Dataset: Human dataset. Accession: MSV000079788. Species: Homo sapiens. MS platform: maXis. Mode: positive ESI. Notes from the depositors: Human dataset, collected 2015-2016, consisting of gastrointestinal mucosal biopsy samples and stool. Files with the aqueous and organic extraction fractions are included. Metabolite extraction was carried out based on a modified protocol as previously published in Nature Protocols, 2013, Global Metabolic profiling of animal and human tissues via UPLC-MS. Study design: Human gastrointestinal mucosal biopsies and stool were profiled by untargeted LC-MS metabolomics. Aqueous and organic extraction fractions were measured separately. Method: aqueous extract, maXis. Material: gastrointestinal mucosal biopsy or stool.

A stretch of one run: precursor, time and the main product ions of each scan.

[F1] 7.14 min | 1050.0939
strong (>30%): 120.0825 159.0735 203.1034 227.0991 227.1207 229.0806 231.0943 244.0922 246.1075 357.1376 374.1751 422.1552 450.2364
medium (5-30%): 129.1003 184.0705 213.0905 226.0874 470.2193

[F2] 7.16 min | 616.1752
strong (>30%): 557.1616 616.1749
medium (5-30%): 558.1623 559.1671 614.1767
weak (<5%): 498.1480 499.1572 543.1457 555.1657

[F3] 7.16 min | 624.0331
strong (>30%): 622.0287
medium (5-30%): 540.0053
weak (<5%): 393.9699 455.9868 475.9958 477.9884 558.0126 624.0361

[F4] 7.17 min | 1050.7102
strong (>30%): 101.0699 120.0795 129.1003 229.0824 244.0924 357.1392 357.1727
medium (5-30%): 199.0982 209.0907 213.0884 215.1394 227.0649 581.2630 588.3209 622.0186 682.3043 709.3389 809.4053

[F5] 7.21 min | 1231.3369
strong (>30%): 120.0790 615.1665 616.1751 617.1686
medium (5-30%): 110.0716 129.1002 186.0767 493.2663 502.2732 571.1874 613.1788 622.0369 656.5956 761.6908 799.8422 1208.6356 1229.3331 1231.3379

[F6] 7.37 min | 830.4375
strong (>30%): 120.0818 129.1002 136.0781 159.0905
medium (5-30%): 142.0677 187.0728 201.1312 209.1054 217.0969 228.1315 327.1281 364.1955 387.1786 460.2553 467.1711 507.2661 692.3752 808.8936

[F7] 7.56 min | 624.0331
strong (>30%): 622.0289
medium (5-30%): 540.0043
weak (<5%): 393.9705 455.9896 475.9905 477.9880 541.0117 558.0164 624.0287

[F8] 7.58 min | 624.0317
strong (>30%): 622.0288
medium (5-30%): 477.9883 540.0048
weak (<5%): 331.9528 393.9719 455.9865 475.9930 541.0066 558.0128 624.0303

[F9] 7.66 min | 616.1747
strong (>30%): 616.1737
medium (5-30%): 426.0236 543.1410 557.1619 558.1675 614.1735
weak (<5%): 154.8874 252.8883 263.9254 311.9430 385.4273 425.3953 434.9593 477.8435 504.4594 556.8735 559.1634 595.3705

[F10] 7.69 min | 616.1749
strong (>30%): 557.1632 616.1745
medium (5-30%): 356.0303 391.9406 540.0229 558.1683
weak (<5%): 326.3702 339.8713 380.8151 391.0310 400.8361 435.2209 441.9437 498.1412 540.1315 555.1556 555.9299 592.9692

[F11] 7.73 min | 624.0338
strong (>30%): 622.0285
medium (5-30%): 477.9885 540.0066
weak (<5%): 393.9709 413.9771 415.9711 455.9904 475.9949 558.0162 624.0276

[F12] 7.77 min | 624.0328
strong (>30%): 622.0291
medium (5-30%): 477.9898 540.0057
weak (<5%): 290.9274 393.9693 413.9801 455.9879 475.9931 558.0165 624.0309

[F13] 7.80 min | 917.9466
strong (>30%): 120.0795 129.1008 136.0763 199.1784 200.1047 204.1334 211.1451 221.1306 230.1085 244.0942 284.2016 286.1157 315.1287 326.1693 411.2066 478.1882 794.4077 907.4954

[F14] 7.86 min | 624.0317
strong (>30%): 622.0287
medium (5-30%): 540.0052
weak (<5%): 393.9698 413.9770 455.9882 475.9924 477.9891 541.0054 558.0160 624.0274

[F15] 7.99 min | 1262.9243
strong (>30%): 129.1012 136.0762 183.1473 204.1348 221.1236 284.1975 286.1255 314.1175 315.1296 326.1711 327.1709 400.2079 454.2352 631.3365 794.4105 795.4086 907.4933 1020.5560

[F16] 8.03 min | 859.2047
strong (>30%): 120.0806 121.0830 129.1037 161.0721 185.0912 185.1658 189.0647 219.1480 233.1595 235.1103 255.0979 273.1067 302.1490 386.1875 607.2967 669.3026 791.9070 792.4188

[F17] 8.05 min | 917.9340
strong (>30%): 120.0803 129.1039 136.0774 171.1126 173.0742 221.1227 233.1612 244.0908 284.2010 315.1297 770.4319 794.3871 907.4962
medium (5-30%): 143.1169 185.1268 204.1306 272.1526 874.4352

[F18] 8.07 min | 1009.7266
strong (>30%): 120.0794 129.1065 136.0754 156.0483 204.1330 244.0886 258.1092 315.1269 326.1696 346.1731 426.2702 454.2414
medium (5-30%): 286.1180 421.1724 628.2736 794.4005 881.1931 907.4858

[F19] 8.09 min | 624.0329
strong (>30%): 622.0288
medium (5-30%): 477.9876 540.0059
weak (<5%): 393.9709 413.9784 455.9863 475.9940 558.0130 624.0316

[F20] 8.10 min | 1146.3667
strong (>30%): 120.0794 231.0997 255.0972 273.1057 326.1665 358.1963 386.1938 388.2586 389.2238 515.2280 598.2701 669.3052 670.2980 919.9810 969.0278 1042.5464 1092.1094 1092.5725

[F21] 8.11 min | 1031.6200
strong (>30%): 120.0800 185.1677 247.1445 255.0955 273.1082 358.1968 386.1940 515.2291 598.2677 669.3052 848.9563 969.0233
medium (5-30%): 129.1049 145.0976 189.0846 201.1143 284.1189 919.9904

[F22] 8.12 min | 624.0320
strong (>30%): 622.0286
medium (5-30%): 540.0068
weak (<5%): 393.9698 413.9760 455.9875 475.9944 477.9883 558.0157 624.0320

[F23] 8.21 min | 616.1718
strong (>30%): 557.1616 616.1755
medium (5-30%): 207.0067 247.1050 311.1176 331.9417 354.7810 414.7980 438.4614 463.1879 475.5754 556.1856 558.1647 560.1802 562.0330 580.0572 598.6872 614.1955

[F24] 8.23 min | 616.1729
strong (>30%): 557.1680 616.1761
medium (5-30%): 117.0715 265.0130 291.8276 333.9354 340.0182 377.9854 379.3176 406.3658 430.7815 475.9981 521.4114 522.1160 526.2579 543.1516 558.1692 561.1793

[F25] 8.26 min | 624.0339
strong (>30%): 622.0288
medium (5-30%): 540.0060
weak (<5%): 393.9716 413.9742 415.9733 455.9878 475.9930 477.9891 541.0109 558.0173 624.0350

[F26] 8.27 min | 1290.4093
strong (>30%): 126.0554 173.0926 243.1307 255.0964 273.1102 358.1947 386.1914 387.1989 515.2292 598.2698 669.3055 1043.0457 1149.1365
medium (5-30%): 217.1349 235.1056 415.2426 919.5031 1043.5773

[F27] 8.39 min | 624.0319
strong (>30%): 622.0292
medium (5-30%): 477.9883 540.0051
weak (<5%): 331.9515 393.9702 415.9747 455.9857 475.9929 558.0152 624.0343

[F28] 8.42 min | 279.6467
strong (>30%): 104.1069 112.9901 162.9466 184.0715
medium (5-30%): 105.1071 118.9209 124.9989 135.9209 136.9299 154.9399 158.0369 180.9569 181.9619 192.9560 198.9694 210.9695 240.0274 240.0997

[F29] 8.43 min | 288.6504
strong (>30%): 124.9960 136.9301 154.9429 184.0726
medium (5-30%): 98.9892 104.1092 128.9869 168.9911 170.9122 172.9512 176.9980 206.9234 210.9668 237.9922 240.0177 255.9986 256.0929 258.0169

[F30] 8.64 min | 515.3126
strong (>30%): 104.1071 313.2723 459.2462
medium (5-30%): 146.9819 184.0729 449.1902 460.2480 478.2609 478.3281 479.3307
weak (<5%): 162.9459 180.9565 240.0999 314.2765 316.9518 431.1869 485.7730 515.3115

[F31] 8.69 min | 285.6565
strong (>30%): 104.1068 118.9188 135.9229 136.9306 162.9453 184.0736 192.9602 210.9663
medium (5-30%): 112.9910 124.9996 131.0003 169.0350 180.9567 226.0172 228.9800 236.9806 240.1035 254.9850

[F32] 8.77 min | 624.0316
strong (>30%): 622.0289
medium (5-30%): 540.0050 558.0162
weak (<5%): 393.9711 413.9763 415.9701 455.9884 475.9936 477.9877 541.0094 624.0331

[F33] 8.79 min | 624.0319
strong (>30%): 622.0289
medium (5-30%): 540.0054
weak (<5%): 331.9521 393.9719 413.9747 415.9747 455.9887 475.9939 477.9887 541.0114 558.0139 624.0345

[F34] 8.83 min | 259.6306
strong (>30%): 118.9201 136.9310 154.9410
medium (5-30%): 105.0065 129.9739 161.9680 172.9524 174.9479 192.9572 210.9673 228.9781
weak (<5%): 71.0509 134.0604 157.0199 163.0852 178.9689 193.9584 194.9711

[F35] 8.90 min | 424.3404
strong (>30%): 424.3411
medium (5-30%): 93.0704 95.1072 141.9905 145.1070 160.9267 184.0718 221.0089 242.1494 249.1238 264.2520 278.8637 311.9395 337.1989 345.0495 349.0909 355.2159 368.8820

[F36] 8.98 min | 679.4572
strong (>30%): 679.4603
medium (5-30%): 167.0331 190.9435 218.9340 292.0521 298.2063 309.1340 327.1187 361.1258 379.2208 409.1147 435.8148 475.0159 575.6703 609.0310 622.0213 622.0530 637.1776

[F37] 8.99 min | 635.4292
strong (>30%): 635.4302
medium (5-30%): 104.1050 118.9721 332.1413 345.9154 390.0719 423.1123 443.2210 468.2733 483.0919 484.9571 500.2177 504.4777 517.2119 517.8774 559.9873 596.2357
weak (<5%): 288.0762

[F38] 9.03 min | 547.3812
strong (>30%): 547.3773
medium (5-30%): 184.0738 323.3929 333.9207 364.7180 401.0672 433.2054 441.2121 445.1711 445.4861 459.2202 460.2370 473.7412 475.2148 479.1975 485.2656 487.2604 503.2529

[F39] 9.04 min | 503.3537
strong (>30%): 503.3535
medium (5-30%): 136.9340 331.9633 441.2512 459.2462
weak (<5%): 111.1174 142.9669 186.9820 224.0222 228.9914 312.9069 324.7328 325.9857 363.4021 376.9722 394.2253 439.2867 460.1815

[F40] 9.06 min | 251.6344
strong (>30%): 118.9204 136.9311 154.9417
medium (5-30%): 101.0212 102.9232 107.0785 119.9300 132.9632 140.9229 146.9522 165.0071 168.9107 169.0168 172.9571 174.9500 176.9740 190.9241 227.8934

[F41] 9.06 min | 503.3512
strong (>30%): 503.3518
medium (5-30%): 104.1042 136.0631 184.0750 192.9673 216.9447 224.1056 265.2591 285.9282 310.9525 330.3263 341.6935 349.0165 355.0508 375.4165 386.7918 459.2501 460.2426

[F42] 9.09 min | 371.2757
strong (>30%): 371.2766
medium (5-30%): 165.9904 177.0190 212.9299 212.9996 216.9301 222.8174 240.8669 242.8932 276.9800 279.9827 280.9849 294.2054 297.9793 310.9477 313.9408 326.1725 344.9719

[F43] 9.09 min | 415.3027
strong (>30%): 415.3004
medium (5-30%): 65.9341 112.9925 136.9176 159.9840 169.0323 175.1203 212.8486 219.8976 222.0012 230.8261 269.1239 286.1134 291.8853 313.2062 322.3236 353.9753 370.1677

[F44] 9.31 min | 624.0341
strong (>30%): 622.0291
medium (5-30%): 477.9886 540.0060
weak (<5%): 393.9706 413.9748 415.9703 475.9960 558.0184 624.0355

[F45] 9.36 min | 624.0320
strong (>30%): 622.0292
medium (5-30%): 393.9703 540.0063 558.0150
weak (<5%): 331.9539 415.9742 455.9870 475.9922 477.9897 541.0076 624.0363

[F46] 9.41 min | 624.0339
strong (>30%): 622.0289
medium (5-30%): 540.0047 558.0148
weak (<5%): 331.9535 351.9593 393.9718 415.9732 455.9834 475.9919 477.9893 541.0124 624.0314

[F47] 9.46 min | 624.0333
strong (>30%): 622.0291
medium (5-30%): 477.9879 540.0065
weak (<5%): 393.9713 415.9725 455.9910 475.9932 541.0103 558.0153 624.0326

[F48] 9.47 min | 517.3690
strong (>30%): 517.3682
medium (5-30%): 104.1039 136.0608 145.0974 153.9130 159.0338 180.9409 240.9552 303.8621 330.0515 347.2489 369.1573 373.8487 378.8253 383.0437 445.9651 470.0274 511.2046

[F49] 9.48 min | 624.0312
strong (>30%): 622.0291
medium (5-30%): 477.9889 540.0059
weak (<5%): 351.9593 393.9709 413.9768 455.9883 475.9912 558.0150 624.0328

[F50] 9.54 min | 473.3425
strong (>30%): 473.3427
medium (5-30%): 127.0028 162.9276 186.9221 208.0043 216.9243 235.1367 235.9400 253.9690 261.9085 266.7523 331.4052 338.9547 349.0872 362.8712 395.7046 407.7430 408.1731

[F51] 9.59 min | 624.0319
strong (>30%): 622.0291
medium (5-30%): 540.0044 558.0144
weak (<5%): 331.9542 393.9698 455.9875 475.9899 477.9898 624.0340

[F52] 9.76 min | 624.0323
strong (>30%): 622.0287
medium (5-30%): 540.0054
weak (<5%): 331.9544 393.9680 413.9754 415.9712 455.9851 475.9912 477.9889 558.0170 624.0293

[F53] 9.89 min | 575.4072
strong (>30%): 575.4128
medium (5-30%): 162.9987 219.9038 225.8789 236.9223 275.3366 293.9187 295.1654 328.9244 331.7639 359.8143 400.7882 403.8300 432.4394 467.2314 521.2249 524.4604 567.7421

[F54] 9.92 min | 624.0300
strong (>30%): 622.0285
medium (5-30%): 540.0056
weak (<5%): 331.9527 393.9715 455.9855 475.9937 477.9872 541.0093 558.0160 624.0308

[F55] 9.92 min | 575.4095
strong (>30%): 575.4111
medium (5-30%): 118.0014 190.9902 193.8474 203.2015 234.8864 246.9703 263.0530 279.9160 331.8472 338.9106 372.3877 408.2171 411.7875 411.8319 449.2661 493.3505 539.0587

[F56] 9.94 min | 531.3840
strong (>30%): 531.3785
medium (5-30%): 135.0042 140.1420 260.8851 267.9041 285.8036 339.2294 342.9859 349.1787 387.0582 387.7673 413.2872 451.2129 457.1951 458.8246 487.2778 489.2342 512.7581

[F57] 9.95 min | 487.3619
strong (>30%): 487.3573
medium (5-30%): 118.9199 186.9663 243.0001 266.8887 290.9067 291.3448 326.7801 334.0260 334.9250 335.0817 338.3429 343.3177 346.8595 407.1763 442.6634 475.2322 476.2080

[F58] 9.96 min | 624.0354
strong (>30%): 622.0289
medium (5-30%): 477.9902 540.0067
weak (<5%): 393.9707 413.9781 455.9860 475.9924 558.0149 624.0319

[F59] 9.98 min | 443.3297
strong (>30%): 443.3360
medium (5-30%): 117.9539 120.9754 192.9563 210.1685 247.9316 269.8787 285.1044 287.2592 288.9144 325.8528 330.9706 359.2521 378.7944 379.1625 396.3463 409.1668 419.1912

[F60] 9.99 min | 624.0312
strong (>30%): 622.0286
medium (5-30%): 477.9888 540.0051
weak (<5%): 331.9530 393.9692 413.9765 415.9749 455.9873 475.9919 541.0104 558.0146 624.0322

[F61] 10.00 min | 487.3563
strong (>30%): 487.3608
medium (5-30%): 141.8910 178.0082 224.9891 225.9119 263.0468 294.0144 310.7737 349.1096 368.8249 414.9318 419.1913 426.1429 435.2169 447.2144 453.2363 457.2235 475.2094

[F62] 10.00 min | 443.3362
strong (>30%): 443.3324
medium (5-30%): 135.9472 136.9223 169.0246 219.0132 248.8632 259.1588 268.9673 278.0746 285.0089 287.9680 315.9066 317.9012 361.4207 386.7963 413.2713 422.9648 424.1813

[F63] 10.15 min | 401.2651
strong (>30%): 115.9594 117.9602 343.1913 401.2608
medium (5-30%): 116.9724 119.9574 126.9659 131.0045 131.9736 163.0952 229.9232 247.9266 288.9274 306.9958 316.9400 355.9475 373.9585 399.3086

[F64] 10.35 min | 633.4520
strong (>30%): 633.4513
medium (5-30%): 168.0041 228.0498 251.1003 306.9090 340.9657 356.1524 375.8526 379.8372 401.0793 454.7968 464.9715 475.3846 485.0907 498.8698 514.9647 541.0062 543.1192

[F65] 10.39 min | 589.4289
strong (>30%): 589.4254
medium (5-30%): 151.0036 154.8850 159.9388 163.1361 191.1856 238.8779 239.0533 246.9769 325.1995 333.1613 342.8316 368.6646 389.2506 422.4127 446.9159 461.2370 497.9459

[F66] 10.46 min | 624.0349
strong (>30%): 622.0283
medium (5-30%): 477.9903 540.0071 558.0168
weak (<5%): 331.9525 393.9701 455.9861 475.9969 624.0317

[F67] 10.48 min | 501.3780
strong (>30%): 501.3748
medium (5-30%): 95.0879 162.9225 255.8374 264.9579 286.8767 298.9662 309.7781 329.2350 329.3939 332.2028 367.2708 370.3208 385.2751 389.0698 394.9647 401.2227 416.8719

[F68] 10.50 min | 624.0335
strong (>30%): 622.0294
medium (5-30%): 477.9880 540.0046 558.0169
weak (<5%): 331.9540 393.9696 413.9747 415.9764 455.9890 475.9937 541.0071 624.0276

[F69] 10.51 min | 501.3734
strong (>30%): 501.3788
medium (5-30%): 136.9305 140.9962 230.0074 258.0385 289.8691 291.7017 293.7857 298.9919 302.8050 317.1706 361.7612 371.0257 386.7531 404.6944 410.9965 417.1197 453.2446

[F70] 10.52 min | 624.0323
strong (>30%): 622.0291
medium (5-30%): 477.9881 540.0042 558.0149
weak (<5%): 351.9583 393.9713 413.9721 415.9708 455.9819 475.9934 624.0308

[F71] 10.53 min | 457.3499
strong (>30%): 457.3481
medium (5-30%): 96.0412 169.0220 231.8978 233.8507 282.8641 284.8828 313.2037 324.0339 332.8888 337.2056 339.2247 339.8127 342.3100 370.2404 378.8371 395.1744 447.1976

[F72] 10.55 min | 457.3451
strong (>30%): 457.3511
medium (5-30%): 95.0860 105.0739 113.0033 161.0254 170.0405 185.0061 224.8901 258.7970 261.1266 294.1783 314.2146 319.1858 319.3935 342.3085 344.7763 363.2820 399.0851

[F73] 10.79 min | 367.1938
strong (>30%): 367.1942
medium (5-30%): 104.9985 115.0540 118.9353 141.9599 151.0134 154.8925 157.0375 170.9267 177.0431 186.9767 193.9558 238.0697 248.8603 254.0888 273.9385 282.8811 283.7920

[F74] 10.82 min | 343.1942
strong (>30%): 343.1935
medium (5-30%): 95.0879 133.1022 144.9801 147.0473 159.0214 165.0181 185.1225 188.0559 201.0388 205.0471 211.0681 213.0724 250.0845 287.2333 311.1809 313.2205 340.9327
